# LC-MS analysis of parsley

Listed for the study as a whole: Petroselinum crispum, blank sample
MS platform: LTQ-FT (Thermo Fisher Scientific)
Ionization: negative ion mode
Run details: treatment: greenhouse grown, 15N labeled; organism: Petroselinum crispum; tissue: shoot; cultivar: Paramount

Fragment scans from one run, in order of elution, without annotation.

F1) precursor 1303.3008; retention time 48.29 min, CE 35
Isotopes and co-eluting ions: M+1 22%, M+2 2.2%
607.2779	60
976.5698	100

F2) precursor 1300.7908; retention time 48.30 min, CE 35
563.1801	3
605.1498	100
606.1959	94
648.8381	3
649.7347	4
1211.5576	6
1255.6292	6

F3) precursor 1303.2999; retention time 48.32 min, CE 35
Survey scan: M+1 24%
1258.6356	100
1263.8179	50
1283.0090	76

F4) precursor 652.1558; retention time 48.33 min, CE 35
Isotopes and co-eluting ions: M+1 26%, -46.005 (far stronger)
475.4620	100
476.3759	30
608.2474	19
633.4462	17

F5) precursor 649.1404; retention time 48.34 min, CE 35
465.5654	7
475.4152	100
477.3737	7
507.1044	6
519.4374	6
591.4876	19
606.4567	6
607.3179	36
609.3331	18
633.0137	23

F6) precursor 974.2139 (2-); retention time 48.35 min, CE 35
607.2560	100
625.4293	42

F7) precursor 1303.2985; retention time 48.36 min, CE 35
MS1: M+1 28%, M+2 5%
606.3563	47
607.3574	100
1259.1611	16

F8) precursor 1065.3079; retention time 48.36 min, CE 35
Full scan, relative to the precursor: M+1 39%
889.1226	100

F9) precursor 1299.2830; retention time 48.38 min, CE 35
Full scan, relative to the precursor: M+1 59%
605.0375	100

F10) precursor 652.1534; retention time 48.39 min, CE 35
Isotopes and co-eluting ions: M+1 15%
475.5813	35
502.2525	100
515.7922	45
549.4113	36
589.4124	32
608.0486	72
633.6405	43
634.3499	52

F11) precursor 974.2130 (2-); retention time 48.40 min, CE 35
799.2321	100

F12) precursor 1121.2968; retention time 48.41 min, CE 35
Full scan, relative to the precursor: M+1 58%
945.4983	100

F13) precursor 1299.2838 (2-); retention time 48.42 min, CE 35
604.9204	100
1210.1931	34
1254.9125	18

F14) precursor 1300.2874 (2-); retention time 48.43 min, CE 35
605.1808	100
605.9485	28
1255.4529	28

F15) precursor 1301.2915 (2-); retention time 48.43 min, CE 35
431.7177	3
473.3201	2
545.6819	3
563.1163	2
605.1276	100
606.1626	81
648.8411	8
649.8480	5
1211.4766	14
1255.7585	10

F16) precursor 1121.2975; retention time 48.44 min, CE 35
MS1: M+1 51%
505.3924	100

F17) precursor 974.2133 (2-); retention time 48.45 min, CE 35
799.6691	100

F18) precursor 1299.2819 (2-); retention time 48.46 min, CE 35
523.1516	21
605.1635	100

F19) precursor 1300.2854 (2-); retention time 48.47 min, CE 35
605.4448	100

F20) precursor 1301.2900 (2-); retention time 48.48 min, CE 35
563.2349	30
605.3578	100
606.4296	64
607.6091	20
648.7756	50
1194.9216	26
1212.6917	35
1255.7866	22
1256.5609	37

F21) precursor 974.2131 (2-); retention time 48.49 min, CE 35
573.4762	47
679.2803	100
680.4026	82

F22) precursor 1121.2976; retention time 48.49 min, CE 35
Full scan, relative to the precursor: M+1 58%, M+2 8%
659.3115	100
689.0717	51

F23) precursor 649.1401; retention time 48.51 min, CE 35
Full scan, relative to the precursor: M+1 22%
605.1915	100

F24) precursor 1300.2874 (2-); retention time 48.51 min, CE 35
605.5869	100
606.4016	32

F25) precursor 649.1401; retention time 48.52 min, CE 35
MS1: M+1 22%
297.1497	29
397.4343	19
469.2576	64
505.4361	20
547.2473	48
563.5737	50
605.2005	100
606.1879	90
607.5674	28
631.2009	22

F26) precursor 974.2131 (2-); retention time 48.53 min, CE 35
625.4573	24
660.8940	100
957.4021	38

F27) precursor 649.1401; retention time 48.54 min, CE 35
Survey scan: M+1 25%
605.2925	100

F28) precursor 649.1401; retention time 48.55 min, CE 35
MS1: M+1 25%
377.1818	33
549.0062	100
606.4741	53
631.8858	17

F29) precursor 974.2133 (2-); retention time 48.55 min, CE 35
473.6293	100

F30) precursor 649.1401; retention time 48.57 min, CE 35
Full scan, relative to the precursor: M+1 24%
605.2281	100

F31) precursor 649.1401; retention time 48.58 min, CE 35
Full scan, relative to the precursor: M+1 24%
427.3356	24
473.2787	37
491.4698	31
505.1014	30
538.2574	26
589.5430	15
591.0317	15
605.3685	71
606.3450	100
630.9531	16

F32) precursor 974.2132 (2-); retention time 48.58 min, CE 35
661.3377	40
710.2157	64
872.1159	100

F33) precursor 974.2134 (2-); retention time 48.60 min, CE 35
605.3473	100
607.0502	48
625.1779	64

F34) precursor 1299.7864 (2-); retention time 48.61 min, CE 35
563.1744	3
605.1687	100
648.7061	4
1210.6735	4
1254.5850	3

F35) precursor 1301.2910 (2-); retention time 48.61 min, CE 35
563.1729	2
605.1686	100
606.1781	83
648.8430	5
649.7966	4
1211.6505	9
1255.5627	5

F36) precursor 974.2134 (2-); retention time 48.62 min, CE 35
535.6243	11
553.1796	72
607.4196	9
625.0271	100
625.8185	7
666.9985	18
691.1880	60
956.8184	7

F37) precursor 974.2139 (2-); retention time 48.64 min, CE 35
625.1631	100
957.5124	9

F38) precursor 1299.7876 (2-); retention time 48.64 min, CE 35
563.2588	3
605.1423	100
648.9681	4
1210.6643	3
1254.5770	4

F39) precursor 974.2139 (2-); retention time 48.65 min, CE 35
312.8990	36
504.3497	23
607.4508	48
625.3216	100
678.4549	17
799.4390	10
915.6048	13

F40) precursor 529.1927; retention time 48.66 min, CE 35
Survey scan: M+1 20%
203.0665	57
397.4044	55
469.4188	18
485.2745	18
487.4014	100

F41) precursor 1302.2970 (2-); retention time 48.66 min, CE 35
606.1497	62
606.9314	100

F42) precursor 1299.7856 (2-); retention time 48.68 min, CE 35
563.1618	3
605.1227	100
648.8428	4
1210.5908	4
1254.7227	2

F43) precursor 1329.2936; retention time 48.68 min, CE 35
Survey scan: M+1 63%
575.2352	36
634.9690	100
841.7987	73
1284.4557	35
1298.8263	44

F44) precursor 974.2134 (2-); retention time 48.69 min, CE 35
373.0711	23
385.3458	13
439.4805	25
457.1284	21
607.2883	100
625.4232	92
655.6176	68
666.8957	20
933.4184	17
957.2976	28

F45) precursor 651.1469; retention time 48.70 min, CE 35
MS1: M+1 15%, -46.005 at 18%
315.2578	40
475.3767	44
519.3435	64
572.9075	33
591.5988	54
606.2075	100
609.5386	42
615.4435	38
632.1530	100
633.3680	94

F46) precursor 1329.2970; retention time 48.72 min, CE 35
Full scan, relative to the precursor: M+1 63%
609.6216	33
1028.8763	100
1204.9675	47
1285.0189	85

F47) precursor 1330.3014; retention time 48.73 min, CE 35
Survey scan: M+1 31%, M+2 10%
503.3111	33
593.0150	4
605.0963	96
605.7866	4
635.1692	100
636.4532	5
678.8119	12
679.5079	15
1117.5847	10
1241.1678	12

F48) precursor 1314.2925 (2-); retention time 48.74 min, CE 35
1021.0157	92
1124.1744	100

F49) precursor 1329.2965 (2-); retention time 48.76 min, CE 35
605.1732	98
841.2391	74
1132.6561	100

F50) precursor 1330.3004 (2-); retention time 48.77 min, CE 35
563.4197	2
593.2418	7
605.1997	47
635.2761	100
636.5099	4
678.7344	7
1240.1213	6
1284.0934	3
1284.8341	2
1285.4666	3

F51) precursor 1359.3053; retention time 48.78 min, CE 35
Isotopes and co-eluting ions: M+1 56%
837.0603	100

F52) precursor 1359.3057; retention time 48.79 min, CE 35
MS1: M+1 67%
1299.4919	100

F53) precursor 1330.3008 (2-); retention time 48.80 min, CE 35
635.1471	100
636.4641	41
833.0643	21
843.5476	25
1241.9071	51
1285.3188	26

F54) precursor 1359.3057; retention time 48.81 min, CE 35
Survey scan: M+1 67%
593.1428	5
635.2330	100
677.1183	2
678.8711	7
1123.7418	2
1270.8518	2

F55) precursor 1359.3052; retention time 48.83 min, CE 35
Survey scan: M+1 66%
812.4817	100

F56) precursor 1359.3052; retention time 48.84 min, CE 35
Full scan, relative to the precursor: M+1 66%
635.0465	59
720.3668	41
782.3087	33
1308.6387	100
1329.6746	37
1340.1907	29
1341.6985	17

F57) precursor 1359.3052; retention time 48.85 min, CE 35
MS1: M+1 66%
593.3052	3
594.1939	7
635.1189	100
636.2944	83
679.8739	9
1271.6682	2
1298.5009	4
1300.6326	2
1315.5193	4

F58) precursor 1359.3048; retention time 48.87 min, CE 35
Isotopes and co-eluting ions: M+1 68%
1148.3030	100

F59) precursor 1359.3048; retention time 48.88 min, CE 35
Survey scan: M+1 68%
593.1757	5
594.2321	2
635.1631	100
636.1720	84
678.6899	8
679.7827	6
1271.6643	2
1315.6709	3

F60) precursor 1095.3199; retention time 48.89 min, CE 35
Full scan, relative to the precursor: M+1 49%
531.2633	46
587.4124	90
918.5345	77
919.5812	100
1076.6304	33

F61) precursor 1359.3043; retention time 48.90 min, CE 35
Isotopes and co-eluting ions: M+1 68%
593.2615	3
594.1675	3
635.1556	100
636.1682	88
678.6643	9
679.7894	7
1271.2014	4
1315.6492	4

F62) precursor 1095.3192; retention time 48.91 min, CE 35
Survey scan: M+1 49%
417.1738	41
787.6187	100
858.5760	52
918.9272	84
926.9603	82

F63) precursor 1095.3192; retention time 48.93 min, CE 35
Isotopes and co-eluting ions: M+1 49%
692.2896	44
814.3022	49
857.9044	100
919.1362	93
1036.2222	48
1052.1069	33

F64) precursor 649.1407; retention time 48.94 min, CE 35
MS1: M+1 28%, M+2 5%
284.1602	26
299.0061	23
329.1440	19
473.2747	100
487.4375	21
533.6221	15
589.2538	23
621.4780	15
630.4122	17
631.3257	30

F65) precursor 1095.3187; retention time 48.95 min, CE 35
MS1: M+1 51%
729.0697	85
918.6650	47
919.8987	97
965.6349	78
1076.6876	100
1077.4121	68

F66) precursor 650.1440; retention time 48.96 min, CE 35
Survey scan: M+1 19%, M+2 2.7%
473.3755	100
487.7091	29
505.5114	55
515.3273	37
589.4243	43
590.3287	33
605.4250	88
607.2165	73
623.5100	24
631.5139	91

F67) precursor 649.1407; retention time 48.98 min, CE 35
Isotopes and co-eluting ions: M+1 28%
299.0626	25
404.3847	15
473.3777	36
487.4169	16
589.3576	12
605.1014	100
612.9908	11
617.3008	12
630.5917	10
631.3325	60

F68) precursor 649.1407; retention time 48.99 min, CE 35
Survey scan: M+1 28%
275.2245	24
315.1070	25
471.4121	28
473.3744	51
514.3097	41
519.1802	25
548.2502	28
605.6512	21
631.3256	71
632.1496	100

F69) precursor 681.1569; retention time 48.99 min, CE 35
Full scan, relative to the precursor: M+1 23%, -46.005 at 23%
504.0293	5
505.3539	9
609.2712	4
621.4216	8
635.1266	12
636.1696	100
637.2659	84
649.3392	11
662.3626	4
663.4561	24

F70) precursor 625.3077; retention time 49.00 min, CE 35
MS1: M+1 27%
287.3358	3
431.3424	4
449.3152	100
563.4219	9
581.5189	3
607.3085	12

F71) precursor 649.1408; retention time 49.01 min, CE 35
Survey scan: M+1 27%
299.3220	32
313.3104	24
473.3957	26
491.9760	29
517.2343	16
589.5086	28
605.3135	100
607.3108	31
613.1984	31
631.1595	62

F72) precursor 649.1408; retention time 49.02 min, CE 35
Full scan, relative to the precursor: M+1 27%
315.2707	29
329.1745	31
473.2715	100
487.4827	72
492.3916	25
546.5817	42
589.6695	89
590.4976	26
631.1392	90
632.4272	74

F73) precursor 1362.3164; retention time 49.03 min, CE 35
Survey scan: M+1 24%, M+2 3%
1299.5372	100

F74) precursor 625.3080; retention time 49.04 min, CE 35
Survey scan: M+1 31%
287.2845	3
431.2797	4
449.3251	100
563.3927	11
581.4096	4
607.2797	11

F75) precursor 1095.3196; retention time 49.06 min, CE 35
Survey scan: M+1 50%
577.1252	92
920.4413	100
921.7362	40
1034.1370	88

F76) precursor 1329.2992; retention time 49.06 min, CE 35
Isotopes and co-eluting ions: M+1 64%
473.4601	21
515.4872	11
649.3834	18
1155.0969	27
1311.8911	100

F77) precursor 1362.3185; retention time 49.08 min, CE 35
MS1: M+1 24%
593.1794	18
635.1333	66
636.0996	100
637.0571	65
680.0886	62
680.8748	66
986.2100	10
1033.1774	18
1207.1311	16
1316.8511	18

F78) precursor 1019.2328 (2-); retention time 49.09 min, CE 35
578.1989	61
656.4232	100
843.5087	93
977.4092	67
1001.4324	86

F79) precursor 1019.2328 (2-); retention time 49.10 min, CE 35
588.9402	34
676.5355	36
841.4171	54
843.6793	100
958.5872	20
975.2095	81
977.3754	15
1001.5209	26

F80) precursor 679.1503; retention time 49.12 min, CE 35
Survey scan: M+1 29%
635.1309	100

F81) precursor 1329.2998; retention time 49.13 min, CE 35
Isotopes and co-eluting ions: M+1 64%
735.1216	35
1152.1442	100
1152.9528	45

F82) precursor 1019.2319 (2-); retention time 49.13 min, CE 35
439.0742	37
693.7743	58
786.4830	40
841.4877	100
977.6499	51

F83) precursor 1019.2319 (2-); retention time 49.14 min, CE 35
587.0352	45
843.5658	100
914.2177	18

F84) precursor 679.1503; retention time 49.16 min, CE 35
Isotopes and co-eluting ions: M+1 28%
635.1942	100

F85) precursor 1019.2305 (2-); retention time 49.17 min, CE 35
531.5270	76
630.9979	70
661.3698	54
842.1458	50
843.6564	100

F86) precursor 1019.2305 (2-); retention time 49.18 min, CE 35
517.3920	26
843.6578	100
975.1997	11

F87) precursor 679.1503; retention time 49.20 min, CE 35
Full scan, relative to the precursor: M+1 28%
635.1549	100

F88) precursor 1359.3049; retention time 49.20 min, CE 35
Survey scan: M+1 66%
635.1748	44
679.0811	100

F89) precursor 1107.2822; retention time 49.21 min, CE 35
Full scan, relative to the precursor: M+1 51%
614.8993	45
693.4682	28
744.3803	31
1067.8936	100
1087.3792	35

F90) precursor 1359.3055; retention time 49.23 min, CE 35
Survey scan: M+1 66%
1314.7866	100

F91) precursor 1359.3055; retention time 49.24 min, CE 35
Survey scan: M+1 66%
635.1370	100
678.8741	47
1340.2616	4

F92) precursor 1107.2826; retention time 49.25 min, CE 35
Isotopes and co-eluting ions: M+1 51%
587.3301	39
809.4119	25
855.6368	58
930.4375	80
1045.3252	79
1087.0266	100
1088.9409	14

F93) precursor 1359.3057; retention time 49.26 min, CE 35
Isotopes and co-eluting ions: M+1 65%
678.8855	79
758.4565	100

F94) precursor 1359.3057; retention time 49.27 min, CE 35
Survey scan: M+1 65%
635.1283	100
678.2080	4
678.9805	48

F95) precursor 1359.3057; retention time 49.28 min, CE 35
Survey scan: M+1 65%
574.9810	2
635.1594	98
636.2192	100
678.7431	43
679.9556	44

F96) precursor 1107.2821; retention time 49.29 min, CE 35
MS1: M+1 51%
589.2379	85
874.9910	63
893.4285	41
937.4994	49
945.3033	100
987.8044	67
1087.2032	48

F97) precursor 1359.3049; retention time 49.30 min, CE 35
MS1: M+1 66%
635.2011	100
678.8489	29
1339.8567	19

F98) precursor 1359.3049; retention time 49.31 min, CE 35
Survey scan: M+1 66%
635.1597	100
636.1835	87
678.8560	47
680.0023	40

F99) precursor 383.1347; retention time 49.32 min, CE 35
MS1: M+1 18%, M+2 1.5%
163.9807	28
178.9827	100

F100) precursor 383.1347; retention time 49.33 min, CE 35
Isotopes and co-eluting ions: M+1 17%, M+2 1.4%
164.0864	28
179.0427	100
